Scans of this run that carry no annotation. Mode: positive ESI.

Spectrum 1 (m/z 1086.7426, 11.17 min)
236.187(14),361.124(8),382.292(10),433.373(8),441.183(11),462.213(9),491.281(12),522.222(10),540.223(8),545.246(10),550.288(11),575.474(9),606.440(14),639.249(14),644.373(10),704.432(9),910.578(10),978.592(8),1026.726(10),1027.720(9),1084.737(15),1086.739(100)

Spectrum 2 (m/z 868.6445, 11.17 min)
524.358(2),533.255(7),534.258(2),592.267(24),593.274(100),594.277(18),595.282(2)

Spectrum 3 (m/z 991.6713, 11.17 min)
175.111(10),366.136(11),383.131(15),388.166(9),389.157(8),410.320(10),421.192(14),427.215(8),430.283(9),446.169(8),582.390(10),620.445(13),645.456(8),708.453(11),922.747(12),929.713(12),936.497(9),987.732(19),988.652(11),989.165(16),989.666(33),991.673(100)

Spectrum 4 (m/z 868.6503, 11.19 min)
331.257(3),412.236(3),460.160(2),524.357(3),533.252(13),566.360(3),592.266(28),593.273(100),594.278(22),595.296(2)

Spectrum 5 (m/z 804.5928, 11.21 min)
195.028(5),221.082(5),265.138(5),323.295(6),346.235(4),419.288(4),433.305(11),469.401(5),506.401(5),507.365(4),531.420(5),603.474(6),603.550(4),604.437(8),743.572(5),745.589(9),800.651(5),801.596(7),802.595(10),802.753(6),802.902(5),804.597(100)

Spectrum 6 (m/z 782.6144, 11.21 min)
189.091(10),203.178(13),238.073(17),256.089(17),280.180(10),340.214(18),350.194(75),351.195(19),368.203(20),369.207(11),392.242(10),452.338(14),471.374(11),480.331(100),481.334(14),495.361(10),498.337(29),610.468(23),661.405(10),694.010(10),779.608(10),780.581(13)

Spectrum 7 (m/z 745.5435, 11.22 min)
251.242(19),277.222(13),299.199(20),320.221(13),336.221(18),378.325(16),380.351(18),391.287(17),433.319(68),434.312(37),435.344(15),459.320(16),615.450(14),616.387(17),633.421(19),645.509(15),657.463(64),657.513(13),699.610(18),742.507(33),743.578(21),745.536(100)

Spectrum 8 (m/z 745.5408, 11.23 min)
252.182(10),253.196(8),269.199(7),317.211(16),321.238(8),333.261(7),336.220(9),363.205(7),378.308(7),383.307(8),433.308(100),434.316(15),477.315(7),505.328(11),635.461(8),639.434(11),657.448(51),658.465(20),727.530(7),742.518(40),743.606(32),745.544(32)

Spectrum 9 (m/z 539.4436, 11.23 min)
215.150(4),254.256(6),282.277(19),283.282(3),284.301(5),290.254(2),334.268(3),397.205(4),520.435(3),522.478(5),537.281(6),537.362(6),537.469(14),539.443(100)

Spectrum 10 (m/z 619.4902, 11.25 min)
212.099(14),236.172(9),276.166(8),279.224(11),300.059(9),303.053(10),345.311(12),402.225(18),450.083(17),469.368(9),505.355(20),507.366(23),508.379(19),553.424(6),560.476(13),576.179(7),617.136(8),617.381(12),617.476(59),617.541(7),617.901(14),619.486(100)

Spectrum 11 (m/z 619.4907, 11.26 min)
195.065(13),339.248(7),377.245(11),469.471(10),491.200(9),506.350(7),507.366(28),551.375(15),557.475(10),598.556(12),617.390(7),617.477(32),617.560(8),617.590(10),619.498(100)

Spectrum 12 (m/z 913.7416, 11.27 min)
552.276(13),565.240(7),578.527(6),579.262(35),599.508(6),607.252(38),608.249(8),613.236(5),617.510(8),618.514(6),638.272(7),639.281(100),640.284(15),783.606(44),784.611(17),799.551(13),800.551(6),858.573(5),885.551(80),886.555(20),910.671(6),913.747(25)

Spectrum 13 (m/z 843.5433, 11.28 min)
255.230(7),342.015(5),419.011(7),481.311(5),487.458(5),503.242(62),521.259(6),564.231(8),565.244(100),565.312(12),566.245(38),566.368(6),567.255(16),599.492(6),676.028(6),704.632(5),713.489(5),744.523(9),769.608(6),788.607(7),840.694(8),841.639(16)

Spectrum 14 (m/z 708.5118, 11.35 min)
308.329(3),439.213(5),495.268(58),496.269(22),497.269(5),551.329(99),552.331(42),553.344(9),580.365(3),607.391(100),608.398(32),609.399(12),647.417(3),663.453(35),664.454(17),665.458(5),686.447(5),687.448(4),688.435(3),705.558(4),706.482(3),706.974(5)

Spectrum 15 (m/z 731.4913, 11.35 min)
315.196(5),337.171(6),496.263(5),503.302(7),551.321(13),607.385(21),607.419(12),608.386(8),647.418(7),648.431(9),663.472(5),666.459(6),671.486(6),685.459(6),686.437(68),687.437(100),688.447(34),691.416(7),705.337(5),720.382(8),727.486(5),728.481(6)

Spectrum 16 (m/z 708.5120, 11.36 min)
249.102(3),257.088(3),299.061(4),376.266(3),383.143(5),439.208(3),440.201(4),495.123(3),495.266(81),496.269(20),497.268(5),551.327(100),552.334(36),553.333(8),607.392(90),608.396(37),609.395(15),663.453(43),664.454(16),665.454(6),686.451(6),705.847(3)

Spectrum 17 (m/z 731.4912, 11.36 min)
225.159(9),305.161(7),325.095(10),335.214(11),350.195(9),432.287(6),454.375(6),496.265(7),551.332(21),604.474(6),607.386(23),608.378(10),663.487(6),685.428(6),686.440(79),687.443(100),688.449(24),691.905(11),692.438(7),728.543(6),729.478(6),729.568(6)

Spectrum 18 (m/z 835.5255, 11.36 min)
173.081(11),173.109(7),174.103(9),225.048(11),268.975(8),281.049(12),282.051(9),285.012(14),299.066(33),300.055(10),305.023(8),341.022(9),355.068(100),356.074(31),357.067(9),359.025(23),371.105(12),372.105(9),429.087(8),430.083(10),431.082(10),685.453(9)

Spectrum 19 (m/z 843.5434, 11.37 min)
179.127(2),182.190(4),503.244(43),504.249(7),505.252(4),521.253(7),522.263(4),565.244(100),566.244(33),566.310(3),567.244(3),841.615(3),843.538(10)

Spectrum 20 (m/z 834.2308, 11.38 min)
221.086(12),223.061(19),225.044(28),239.094(34),281.052(20),283.046(9),285.007(30),287.007(8),299.061(50),300.060(10),301.061(11),341.011(9),355.069(100),356.071(26),357.066(33),359.032(35),361.021(12),371.104(9),415.027(10),429.092(31),830.623(14),831.636(10)

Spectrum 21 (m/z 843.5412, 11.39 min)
215.150(2),503.245(40),504.246(12),521.251(12),564.242(3),565.243(100),566.248(45),567.249(7),568.252(2),840.219(2),843.542(7)

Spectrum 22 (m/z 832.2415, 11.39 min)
221.088(5),225.043(11),239.095(22),240.096(5),241.096(4),281.051(13),285.010(9),299.064(45),300.066(11),341.015(8),355.071(100),356.075(25),357.068(14),359.027(26),360.028(5),373.079(8),415.035(22),418.997(9),429.086(17),430.090(5),829.610(20),830.622(11)

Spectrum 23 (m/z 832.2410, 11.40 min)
221.084(7),225.044(19),239.096(36),281.050(15),285.007(10),299.061(53),300.061(9),301.057(7),341.016(9),344.979(7),355.069(100),356.071(38),357.069(12),359.028(31),360.027(7),373.076(10),415.038(25),416.036(11),419.001(8),429.087(17),489.057(7),829.618(10)

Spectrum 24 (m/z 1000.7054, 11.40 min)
301.057(7),331.126(8),337.127(10),355.135(7),385.110(9),388.176(6),413.187(9),416.163(7),435.183(7),467.259(10),490.250(6),491.235(5),594.939(9),700.068(6),809.662(7),811.645(6),939.538(6),939.775(9),940.751(11),997.706(11),998.685(19),1000.711(100)

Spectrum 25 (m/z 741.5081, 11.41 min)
259.110(3),259.233(3),298.268(6),332.196(3),333.200(3),334.208(3),335.220(3),341.318(3),409.247(3),428.350(3),460.330(3),470.246(4),479.259(3),485.330(3),527.480(5),687.609(4),704.693(4),706.653(3),728.051(3),738.521(3),739.616(3),741.508(100)

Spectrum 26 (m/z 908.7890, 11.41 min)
221.082(29),225.044(25),239.094(50),281.046(21),299.060(55),341.022(33),355.069(99),356.074(40),359.027(34),360.030(25),429.087(100),430.091(33),575.499(28),577.518(55),591.495(22),592.268(22),601.520(33),602.524(20),783.605(77),905.631(54),906.574(38),906.627(67)

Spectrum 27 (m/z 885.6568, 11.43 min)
203.109(7),223.121(6),451.285(7),547.235(9),575.491(7),576.433(7),576.500(16),577.415(7),591.503(6),592.264(7),592.496(6),594.276(9),607.249(33),607.292(6),608.259(11),609.273(20),614.446(8),615.488(8),715.595(7),716.574(11),757.595(6),885.649(100)

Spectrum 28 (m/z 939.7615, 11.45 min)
281.294(12),323.150(9),571.397(11),587.271(10),655.454(16),697.549(14),748.509(13),755.571(10),798.623(10),808.631(13),809.626(100),810.623(53),811.627(12),812.627(12),881.756(10),917.575(9),919.744(12),921.753(19),922.743(14),937.601(9),937.752(17),939.764(94)

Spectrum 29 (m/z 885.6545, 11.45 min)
307.089(19),461.355(22),468.265(31),547.231(30),548.240(26),549.237(22),575.508(40),589.483(18),591.496(19),593.284(43),607.263(100),608.264(44),609.266(60),610.295(22),611.243(22),615.499(28),621.249(22),659.524(19),706.631(23),715.586(19),883.733(29),885.654(93)

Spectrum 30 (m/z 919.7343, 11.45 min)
569.214(100),570.233(20),579.253(11),585.211(10),613.203(24),639.295(17),639.486(11),640.300(11),642.296(13),645.233(48),646.238(21),784.613(10),785.619(15),786.647(12),915.665(13),916.584(12),916.676(17),916.741(10),917.564(15),917.610(14),917.656(15),919.735(38)

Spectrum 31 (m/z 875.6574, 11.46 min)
211.146(6),214.109(8),217.109(8),265.247(7),340.293(8),533.250(17),553.270(11),573.373(7),593.275(14),594.282(16),595.279(11),596.277(6),597.268(14),598.289(7),601.507(7),614.330(6),871.567(14),872.598(12),872.810(7),873.569(9),873.649(24),875.653(100)

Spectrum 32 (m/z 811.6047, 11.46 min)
175.142(9),187.164(7),293.071(7),303.117(7),327.234(10),333.126(7),336.166(7),348.278(7),355.185(6),388.233(6),469.385(7),529.333(8),530.355(8),554.023(7),603.536(7),617.499(7),639.511(18),640.495(11),713.601(8),749.636(6),809.630(14),811.608(100)

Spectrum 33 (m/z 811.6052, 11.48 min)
176.070(10),249.078(19),267.081(13),275.048(10),293.060(27),319.220(10),321.130(12),323.324(13),331.258(14),335.221(15),397.245(11),459.293(10),481.347(14),494.373(11),494.415(32),516.325(15),529.356(14),552.299(11),596.330(9),660.435(13),809.623(9),811.608(100)

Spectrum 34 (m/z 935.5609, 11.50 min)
199.165(8),464.230(11),536.333(8),600.498(9),601.515(31),602.517(13),603.531(21),604.545(9),617.516(13),638.283(10),710.477(8),809.624(18),847.650(8),883.766(7),884.775(11),931.646(8),932.634(9),932.704(9),933.568(17),933.678(10),933.717(12),935.556(100)

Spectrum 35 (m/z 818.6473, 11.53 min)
191.142(4),225.045(4),277.063(5),295.080(7),313.095(7),351.219(4),379.216(4),531.341(5),548.392(4),551.416(7),623.390(4),662.534(24),663.541(9),683.442(4),705.451(5),706.524(18),707.483(5),707.533(7),708.469(4),724.559(4),815.605(4),818.650(100)

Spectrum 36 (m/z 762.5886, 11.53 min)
184.073(6),235.137(6),306.136(7),335.222(6),485.320(6),494.347(9),497.329(7),540.349(6),576.490(6),595.493(6),604.458(17),605.453(12),606.480(25),607.480(24),607.535(6),608.478(8),650.462(36),651.456(20),706.640(10),707.622(6),759.527(8),762.588(100)

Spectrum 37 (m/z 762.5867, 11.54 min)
282.050(3),290.211(3),327.080(3),336.217(4),383.231(3),418.264(4),438.313(3),448.342(8),493.324(3),494.370(3),503.363(3),538.346(4),548.395(3),604.453(5),606.469(26),607.492(3),650.457(16),651.459(8),706.640(15),707.643(6),759.581(5),762.587(100)

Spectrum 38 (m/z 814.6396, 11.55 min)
221.084(62),249.073(56),265.071(30),267.089(46),278.146(32),279.119(34),311.073(36),313.094(64),313.143(32),314.088(43),323.149(100),324.166(32),367.153(29),370.147(29),378.940(28),464.270(29),498.407(30),662.524(43),706.517(51),811.590(34),812.598(36),814.628(40)

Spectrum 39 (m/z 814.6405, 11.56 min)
222.086(22),223.095(36),249.076(60),251.086(26),267.086(78),267.166(21),293.067(33),295.081(61),296.085(44),305.135(24),313.091(100),313.162(28),314.090(41),323.148(38),333.146(23),349.121(21),369.153(45),436.262(21),662.547(23),706.524(35),811.606(36),812.626(25)

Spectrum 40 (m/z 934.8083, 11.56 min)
265.253(19),339.286(27),340.295(28),342.128(21),366.156(17),393.234(18),479.374(20),534.271(25),535.262(25),551.241(23),581.250(20),601.520(70),602.526(30),603.533(57),604.541(49),617.511(42),638.275(29),655.272(24),809.620(100),931.655(66),932.646(47),932.696(27)

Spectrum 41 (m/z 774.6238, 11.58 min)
209.075(9),249.155(10),297.087(10),341.023(11),355.056(9),358.046(11),403.271(10),494.394(14),507.349(10),579.018(13),603.537(20),641.524(11),658.981(12),689.550(12),690.509(10),704.629(9),706.538(13),706.632(100),707.641(46),708.629(30),716.575(10),772.576(11)

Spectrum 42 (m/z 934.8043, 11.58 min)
217.085(11),339.285(14),383.983(11),463.284(14),474.388(12),475.380(13),494.399(11),579.258(14),593.255(11),601.529(27),602.519(16),603.536(100),604.536(24),617.516(31),627.474(11),641.500(12),697.551(11),705.529(14),809.631(78),859.571(13),931.667(32),932.646(35)

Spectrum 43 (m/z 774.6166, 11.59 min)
285.005(8),292.230(7),299.054(7),321.238(7),355.066(18),373.071(7),446.262(8),450.330(7),493.379(35),494.387(8),551.482(7),644.506(8),663.434(7),663.514(8),666.606(9),701.594(7),706.628(100),707.639(43),708.639(15),709.656(8),756.607(7),758.644(9)

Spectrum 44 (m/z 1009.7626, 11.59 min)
278.155(7),291.125(10),331.167(8),388.174(11),404.174(17),406.185(100),407.186(7),419.237(8),424.187(17),444.232(7),461.221(9),520.251(7),648.452(9),670.523(6),782.585(10),809.625(15),831.024(9),939.777(14),954.689(9),1005.693(21),1006.672(27),1007.712(15)

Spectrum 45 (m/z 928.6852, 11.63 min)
323.106(18),335.073(11),355.064(12),362.163(19),515.238(17),521.263(13),544.243(11),559.231(12),571.233(20),587.213(11),603.270(12),647.246(15),799.554(73),800.558(45),801.561(19),821.542(13),822.542(25),925.557(20),925.748(16),926.538(15),926.669(40),928.689(100)

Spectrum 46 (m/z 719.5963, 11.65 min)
199.155(9),239.098(12),284.273(7),293.205(7),327.157(9),373.079(7),377.333(10),379.263(10),404.312(11),430.379(10),463.354(16),466.303(11),538.475(7),560.957(9),562.476(6),607.424(8),649.377(9),701.591(22),715.598(12),717.334(8),717.541(16),719.589(100)

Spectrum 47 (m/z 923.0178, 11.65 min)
355.067(8),362.160(34),380.171(32),422.267(7),492.287(9),591.260(27),615.486(8),645.233(9),647.258(16),660.975(7),705.545(9),799.560(29),800.553(13),821.539(10),918.650(21),919.556(59),919.650(88),919.734(50),920.547(46),920.651(100),920.726(39),923.018(86)

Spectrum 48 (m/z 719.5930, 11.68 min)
250.178(11),351.184(15),353.219(14),379.197(12),407.260(11),445.357(12),463.346(11),476.369(10),561.455(10),577.512(10),587.441(8),592.420(13),607.441(10),657.563(10),701.583(62),702.575(18),710.003(7),716.559(17),716.590(27),717.442(14),717.583(9),719.587(100)

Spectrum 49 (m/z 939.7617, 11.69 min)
527.373(6),528.377(4),599.391(3),602.524(3),603.531(3),604.536(4),655.461(3),656.458(4),684.521(3),698.548(5),700.279(3),710.505(4),797.621(5),808.628(5),809.625(100),810.630(54),811.632(17),812.634(3),852.681(2),921.751(9),922.755(14),939.763(44)

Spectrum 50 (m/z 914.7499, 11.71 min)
461.356(32),487.373(35),591.256(46),599.503(29),617.511(30),631.258(68),632.251(100),633.258(54),634.271(26),671.524(24),741.599(31),742.600(31),759.610(24),771.601(37),783.611(99),784.604(32),785.617(24),895.741(41),896.740(31),910.558(67),911.570(30),914.750(75)

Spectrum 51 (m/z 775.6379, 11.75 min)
200.150(10),256.086(9),281.043(9),299.066(13),341.306(9),350.156(9),355.076(12),359.030(21),424.415(12),447.455(8),493.380(13),603.538(8),642.431(9),659.154(9),673.564(14),705.543(8),706.628(9),711.512(11),720.583(9),773.090(13),773.617(13),775.639(100)

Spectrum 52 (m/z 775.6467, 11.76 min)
223.062(10),239.098(11),265.181(11),269.189(10),303.025(15),356.062(11),359.031(11),373.067(13),401.337(12),439.285(10),493.382(34),494.379(17),503.414(12),589.182(11),603.522(10),621.553(11),707.636(11),720.064(11),759.449(11),771.606(17),773.544(19),775.639(100)

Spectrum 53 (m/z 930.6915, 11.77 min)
344.227(3),345.251(3),362.164(5),424.372(3),493.384(3),539.241(3),591.273(4),601.516(10),603.535(3),617.516(3),628.279(3),650.265(3),651.282(7),652.301(5),756.538(4),868.663(9),870.667(3),926.661(3),927.672(11),928.534(3),928.686(100),930.685(26)

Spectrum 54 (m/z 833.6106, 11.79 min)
265.068(2),267.084(16),268.090(3),285.098(28),286.094(3),287.117(3),355.063(3),356.064(3),415.034(3),435.206(3),479.331(3),661.464(3),721.493(3),771.576(4),773.587(7),774.584(3),803.569(3),830.572(5),830.647(3),831.601(20),831.736(3),833.610(100)

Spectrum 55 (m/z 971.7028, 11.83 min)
335.223(18),401.207(18),461.364(25),475.309(23),545.370(16),658.504(17),672.512(19),691.337(26),692.339(17),741.605(27),742.589(16),764.688(18),771.595(18),775.994(16),783.609(16),828.662(16),879.827(19),913.753(100),914.757(39),915.753(27),968.646(17),969.717(33)

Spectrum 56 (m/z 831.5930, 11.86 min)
205.087(5),221.082(8),222.092(4),265.068(11),267.084(32),268.093(6),285.098(9),328.225(4),353.228(7),355.067(4),381.109(4),508.352(4),547.365(4),552.250(4),719.468(7),721.479(6),773.595(6),774.598(5),828.629(6),829.562(7),829.666(5),831.593(100)

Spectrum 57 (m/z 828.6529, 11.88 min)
221.076(27),239.091(47),249.074(43),265.071(48),266.073(19),267.086(70),268.088(26),270.100(20),283.077(43),284.084(26),285.099(100),293.134(17),307.152(16),397.221(27),407.299(21),469.284(15),492.344(16),545.391(18),549.295(14),551.263(28),672.506(14),775.630(14)

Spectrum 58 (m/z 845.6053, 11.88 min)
187.142(14),275.204(19),303.195(12),309.112(14),315.201(16),351.218(16),355.077(11),397.316(13),407.246(11),462.312(17),477.307(13),690.487(11),723.575(12),731.523(13),786.594(14),808.010(21),841.632(19),842.603(16),842.631(18),843.553(15),843.615(16),845.613(100)

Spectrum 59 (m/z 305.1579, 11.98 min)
204.856(9),219.150(9),242.109(5),305.160(100)

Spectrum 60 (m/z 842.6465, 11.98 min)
228.133(2),253.145(4),281.129(2),318.133(2),322.216(2),323.290(2),336.138(3),367.213(2),369.229(3),560.379(2),728.506(3),729.508(3),730.514(3),730.559(4),731.523(4),733.505(3),780.609(2),807.613(3),809.668(2),839.478(2),840.632(32),842.648(100)

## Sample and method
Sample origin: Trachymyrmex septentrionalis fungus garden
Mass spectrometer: maXis
Sample: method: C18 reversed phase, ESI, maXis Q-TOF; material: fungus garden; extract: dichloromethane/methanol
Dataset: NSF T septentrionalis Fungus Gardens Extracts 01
